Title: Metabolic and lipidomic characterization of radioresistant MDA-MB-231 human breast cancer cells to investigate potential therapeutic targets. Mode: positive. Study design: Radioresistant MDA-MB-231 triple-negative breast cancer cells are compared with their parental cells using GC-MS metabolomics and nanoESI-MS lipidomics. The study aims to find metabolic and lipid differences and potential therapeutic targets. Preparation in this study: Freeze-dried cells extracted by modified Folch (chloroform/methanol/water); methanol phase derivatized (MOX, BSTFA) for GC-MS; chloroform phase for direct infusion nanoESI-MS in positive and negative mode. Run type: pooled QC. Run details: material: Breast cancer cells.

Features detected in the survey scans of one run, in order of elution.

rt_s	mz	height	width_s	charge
110	796.6	2.1e4	4	-
110	1069.8	1.9e4	2	-
110	609.2	3.4e4	4	-
110	595.2	3.1e4	3	-
110	611.9	2.6e4	4	-
110	790.5	2.3e4	7	-
110	833.0	2.9e4	7	-
110	703.5	2.8e4	9	-
110	782.6	2.8e4	1	-
110	817.6	2.3e4	2	-
110	826.2	2.0e4	2	-
110	797.8	1.8e4	8	-
110	733.6	3.6e4	5	-
110	609.6	3.3e4	6	-
110	1168.2	2.4e4	2	-
110	985.0	2.3e4	1	-
110	1034.9	2.0e4	6	-
111	816.3	2.6e4	1	-
111	614.4	2.2e4	6	-
111	836.5	2.0e4	5	-
111	720.0	2.9e4	3	-
111	816.4	2.9e4	7	-
111	823.9	2.4e4	3	-
111	577.2	2.3e4	7	-
111	843.2	2.2e4	1	-
111	585.4	2.2e4	2	-
111	686.2	2.1e4	4	-
111	719.5	2.0e4	6	-
111	607.4	1.9e4	4	-
111	983.5	1.8e4	1	-
111	1019.2	1.8e4	3	-
111	564.2	3.3e4	5	-
111	1035.6	2.8e4	3	-
111	799.2	2.5e4	2	-
111	744.6	2.1e4	6	-
111	769.4	1.9e4	1	-
111	687.7	1.9e4	7	-
111	985.3	2.6e4	8	-
111	780.5	2.3e4	7	-
111	834.7	2.2e4	10	-
111	837.7	2.1e4	1	-
111	1039.2	1.8e4	5	-
111	626.8	2.5e4	1	-
111	611.9	2.2e4	1	-
111	585.2	2.2e4	2	-
111	1008.8	1.9e4	1	-
111	640.1	1.9e4	5	-
111	623.9	1.8e4	2	-
111	782.5	3.4e4	6	-
111	774.6	3.1e4	5	-
111	1041.0	2.6e4	4	1
111	576.4	2.6e4	6	-
111	745.4	2.3e4	4	-
111	612.7	2.1e4	6	-
111	813.1	2.0e4	6	-
111	817.1	3.2e4	10	-
111	759.5	3.1e4	2	-
111	790.3	2.6e4	15	-
111	809.6	2.0e4	3	-
111	508.6	2.7e4	4	-
111	609.2	2.7e4	2	-
111	1169.4	2.4e4	7	-
111	822.6	2.2e4	6	-
111	704.0	2.1e4	1	-
111	565.1	1.9e4	4	-
112	594.0	3.4e4	5	-
112	508.6	3.2e4	3	1
112	626.8	3.0e4	5	1
112	718.5	2.8e4	4	-
112	798.9	2.7e4	10	-
112	1035.8	2.7e4	4	1
112	614.9	2.6e4	5	-
112	733.3	2.6e4	1	-
112	811.4	2.0e4	5	-
112	816.6	3.7e4	2	-
112	532.1	3.2e4	7	-
112	768.5	3.1e4	10	1
112	584.8	2.9e4	3	-
112	834.3	2.1e4	8	-
112	795.8	2.1e4	1	-
112	638.8	1.9e4	2	-
112	610.2	3.5e4	14	-
112	832.4	2.6e4	2	-
112	834.9	2.3e4	3	-
112	613.3	2.1e4	4	-
112	684.9	1.9e4	3	-
112	763.8	1.9e4	2	-
112	773.5	1.9e4	2	-
112	748.4	1.9e4	6	-
112	1041.4	1.9e4	7	-
112	784.6	3.3e4	1	-
112	896.5	2.6e4	6	-
112	704.5	2.4e4	5	-
112	614.0	2.3e4	6	-
112	576.8	3.5e4	2	-
112	1036.7	3.2e4	2	1
112	1036.0	2.6e4	5	1
112	721.3	2.4e4	5	-
112	607.1	2.2e4	7	-
112	842.8	2.0e4	4	-
112	1044.5	2.0e4	2	-
112	983.7	1.9e4	1	-
112	812.6	1.8e4	8	-
112	762.4	3.5e4	8	-
112	782.4	3.2e4	4	-
112	783.7	2.6e4	7	-
112	770.5	2.0e4	6	-
112	766.3	1.9e4	5	-
112	1071.3	1.9e4	4	-
112	706.8	2.4e4	4	-
112	834.0	2.3e4	5	-
112	1008.5	2.1e4	6	-
112	706.5	2.8e4	8	-
112	797.9	2.5e4	15	-
112	985.5	2.4e4	6	1
112	823.1	2.4e4	4	-
112	593.2	3.0e4	3	-
112	613.0	2.4e4	8	-
112	735.5	2.1e4	6	-
112	592.0	2.1e4	8	-
112	813.7	2.0e4	4	-
112	1033.3	2.0e4	2	-
112	704.2	1.9e4	1	-
113	595.8	3.3e4	4	-
113	1014.4	3.1e4	7	-
113	774.7	2.7e4	10	-
113	595.6	2.6e4	8	-
113	564.2	2.6e4	5	-
113	1032.8	2.2e4	4	-
113	985.7	2.1e4	2	-
113	591.4	2.0e4	4	-
113	719.6	1.9e4	6	-
113	792.5	1.9e4	7	-
113	793.2	1.8e4	11	-
113	805.1	3.5e4	7	-
113	594.5	3.3e4	1	-
113	1059.7	2.4e4	1	-
113	825.7	2.2e4	12	-
113	796.3	2.1e4	3	-
113	762.6	3.3e4	4	-
113	810.0	2.6e4	5	-
113	625.0	2.6e4	3	-
113	776.2	2.3e4	5	-
113	747.5	2.2e4	9	-
113	1013.8	3.5e4	2	-
113	733.5	3.3e4	3	-
113	820.7	2.9e4	4	-
113	805.5	2.6e4	2	-
113	790.1	2.4e4	4	-
113	834.8	2.2e4	3	-
113	485.0	2.2e4	7	-
113	1054.0	1.8e4	3	-
113	759.8	3.0e4	1	-
113	686.1	2.9e4	2	-
113	796.7	2.7e4	9	-
113	775.0	2.6e4	2	-
113	1063.0	2.2e4	1	-
113	531.8	2.1e4	2	-
113	1071.9	1.9e4	10	1
113	703.6	2.8e4	4	-
113	833.9	2.3e4	4	-
113	944.8	2.0e4	3	1
113	769.5	1.9e4	5	-
113	624.3	1.8e4	2	-
113	608.7	3.2e4	4	-
113	590.8	2.7e4	3	-
113	823.5	2.5e4	4	-
113	532.5	2.3e4	1	-
113	633.2	1.9e4	5	-
113	686.8	1.9e4	4	-
113	718.4	2.7e4	3	-
113	816.0	2.4e4	4	-
113	1039.6	2.3e4	1	-
113	775.8	1.9e4	4	-
113	807.5	1.8e4	1	-
114	1008.8	2.8e4	3	-
114	825.0	2.6e4	3	-
114	614.8	2.5e4	4	-
114	794.5	2.3e4	7	-
114	623.8	2.2e4	3	-
114	821.3	2.0e4	4	-
114	828.4	1.8e4	1	-
114	810.5	2.8e4	4	-
114	522.4	2.3e4	7	-
114	809.5	2.0e4	5	-
114	730.5	1.9e4	4	1
114	1041.8	1.8e4	4	-
114	685.1	2.6e4	6	-
114	772.8	2.3e4	9	-
114	684.1	2.2e4	3	-
114	1038.7	2.0e4	3	-
114	832.1	2.0e4	4	-
114	983.4	1.8e4	2	-
114	764.1	1.8e4	2	-
114	578.9	3.7e4	7	-
114	641.3	3.2e4	1	-
114	592.9	3.2e4	4	-
114	791.2	2.2e4	6	-
114	806.7	2.0e4	5	-
114	1043.2	1.9e4	3	-
114	645.0	1.8e4	3	-
114	611.3	3.7e4	3	-
114	594.2	2.8e4	2	-
114	782.7	2.8e4	2	-
114	824.7	2.3e4	6	-
114	986.5	2.3e4	8	-
114	584.9	2.1e4	3	-
114	640.9	2.8e4	3	-
114	747.5	2.5e4	3	-
114	627.0	2.4e4	5	-
114	703.9	2.3e4	3	-
114	833.1	2.2e4	2	-
114	897.0	2.2e4	7	-
114	504.6	2.0e4	6	-
114	1019.2	1.9e4	1	-
114	795.2	1.9e4	3	-
114	805.2	2.9e4	6	1
114	734.7	2.7e4	3	-
114	759.2	2.6e4	2	-
114	718.5	2.5e4	3	-
114	826.4	2.3e4	3	1
114	823.1	2.2e4	3	1
114	616.0	2.2e4	5	-
114	837.5	1.9e4	1	-
114	596.2	1.9e4	1	-
114	895.6	3.7e4	3	-
114	782.5	3.5e4	2	1
114	775.2	3.1e4	4	1
114	815.1	3.1e4	3	-
114	759.9	2.9e4	3	-
114	808.7	2.5e4	4	-
114	808.4	2.4e4	2	-
114	598.7	2.4e4	4	-
114	816.7	2.4e4	2	-
114	780.5	2.0e4	7	-
114	1043.9	1.9e4	1	-
114	686.3	1.9e4	4	-
114	1072.3	1.8e4	5	-
115	609.3	3.1e4	3	-
115	1033.7	2.7e4	4	-
115	805.4	2.5e4	3	1
115	748.6	2.3e4	4	1
115	676.8	1.9e4	4	-
115	734.5	3.4e4	7	-
115	832.7	3.0e4	2	-
115	594.3	2.9e4	1	-
115	797.3	2.5e4	2	1
115	790.6	2.4e4	3	-
115	748.4	2.2e4	4	1
115	595.9	2.1e4	2	-
115	1034.1	2.0e4	2	-
115	607.7	2.0e4	4	-
115	622.5	2.0e4	3	-
115	633.1	1.9e4	1	-
115	508.8	1.9e4	2	-
115	676.1	1.8e4	6	-
115	579.7	1.8e4	3	-
115	814.8	3.2e4	3	-
115	826.1	2.8e4	2	-
115	610.4	2.7e4	2	-
115	615.1	2.6e4	6	-
115	777.3	2.5e4	2	1
115	703.3	2.5e4	2	-
115	896.6	2.5e4	5	-
115	625.0	2.1e4	2	-
115	896.2	2.0e4	1	-
115	762.7	3.3e4	5	-
115	564.3	2.7e4	3	-
115	1008.7	2.6e4	1	-
115	576.8	2.6e4	5	-
115	794.6	2.4e4	5	1
115	596.1	2.3e4	2	-
115	985.6	2.3e4	3	-
115	596.8	2.0e4	9	-
115	616.6	1.9e4	6	-
115	835.2	1.9e4	5	1
115	704.2	1.8e4	2	-
115	758.7	3.5e4	2	-
115	579.0	3.2e4	2	-
115	759.5	3.1e4	4	-
115	768.5	2.8e4	3	-
115	585.2	2.7e4	3	-
115	790.5	2.5e4	6	-
115	796.9	2.4e4	5	-
115	843.0	2.2e4	4	-
115	806.5	2.2e4	14	-
115	611.8	2.1e4	3	-
115	600.7	2.0e4	3	-
115	504.6	1.9e4	4	-
115	817.6	3.8e4	3	-
115	1009.7	3.4e4	9	-
115	1035.4	2.8e4	5	-
115	798.8	2.6e4	15	-
115	1028.8	2.4e4	1	-
115	777.5	2.1e4	2	-
115	705.4	2.0e4	10	-
115	706.7	1.8e4	2	-
115	687.3	1.8e4	2	-
115	785.8	3.4e4	2	-
115	612.1	2.8e4	11	-
115	796.6	2.7e4	1	-
115	508.6	2.7e4	3	-
115	815.5	2.5e4	7	-
115	775.4	2.3e4	3	1
115	832.6	2.3e4	6	-
115	799.3	2.3e4	9	-
115	684.2	2.1e4	1	-
115	1072.4	2.0e4	1	1
115	1042.7	2.0e4	6	1
115	752.5	1.8e4	2	-
115	784.7	3.8e4	2	-
115	817.2	3.3e4	3	-
115	823.8	2.6e4	3	-
115	1035.7	2.6e4	2	1
115	894.8	2.2e4	3	-
115	1098.3	2.0e4	2	-
115	1028.0	1.8e4	3	-
115	580.0	1.8e4	4	-
115	1038.2	1.8e4	5	-
115	792.5	1.8e4	2	-
115	623.4	1.8e4	1	-
116	594.4	3.1e4	1	-
116	896.2	2.6e4	4	1
116	627.3	2.4e4	3	-
116	774.6	2.3e4	3	-
116	730.6	1.9e4	1	-
116	774.8	1.9e4	1	-
116	1168.6	1.8e4	1	-
116	895.7	3.2e4	4	1
116	746.6	2.9e4	2	-
116	1043.8	1.8e4	1	-
116	595.0	3.6e4	1	-
116	818.6	3.0e4	1	-
116	1009.2	2.8e4	0	-
116	768.6	2.2e4	1	-
116	606.8	1.9e4	6	-
116	789.3	2.3e4	1	-
116	783.6	2.1e4	1	-
116	609.6	2.0e4	1	-
116	809.6	2.0e4	4	-
